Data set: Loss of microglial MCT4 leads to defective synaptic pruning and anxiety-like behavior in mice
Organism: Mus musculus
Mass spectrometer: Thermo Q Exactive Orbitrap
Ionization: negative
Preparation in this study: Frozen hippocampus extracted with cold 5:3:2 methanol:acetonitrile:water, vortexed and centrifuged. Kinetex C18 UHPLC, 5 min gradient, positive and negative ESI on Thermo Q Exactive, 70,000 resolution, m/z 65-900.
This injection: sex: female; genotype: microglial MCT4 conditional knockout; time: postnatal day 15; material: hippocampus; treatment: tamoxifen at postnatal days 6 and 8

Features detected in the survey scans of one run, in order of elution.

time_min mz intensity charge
3.73 227.056 1.2e4 -
3.73 343.140 1.2e4 -
3.73 299.044 1.2e4 -
3.73 588.341 1.2e4 -
3.73 257.066 1.1e4 -
3.73 146.027 1.1e4 -
3.73 317.160 1.0e4 -
3.73 313.129 1.0e4 -
3.73 111.044 1.0e4 -
3.73 300.101 9.9e3 -
3.74 816.575 6.4e4 1
3.74 818.591 6.3e4 1
3.74 852.575 6.1e4 1
3.74 687.578 5.8e4 1
3.74 764.547 5.4e4 1
3.74 850.559 5.2e4 1
3.74 306.040 4.8e4 -
3.74 890.590 3.8e4 1
3.74 273.098 3.3e4 -
3.74 116.034 3.1e4 -
3.74 231.123 2.8e4 -
3.74 271.119 2.6e4 -
3.74 185.081 2.6e4 -
3.74 547.421 2.3e4 -
3.74 580.361 1.9e4 -
3.74 804.574 1.9e4 -
3.74 802.559 1.8e4 -
3.74 189.077 1.7e4 -
3.74 261.098 1.5e4 -
3.74 411.169 1.4e4 -
3.74 271.082 1.4e4 -
3.74 329.124 1.2e4 -
3.74 373.186 1.2e4 -
3.74 233.102 1.1e4 -
3.74 303.145 1.0e4 -
3.74 167.070 9.5e3 -
3.74 403.197 9.3e3 -
3.74 144.065 8.7e3 -
3.74 389.182 8.1e3 -
3.75 160.934 8.0e4 -
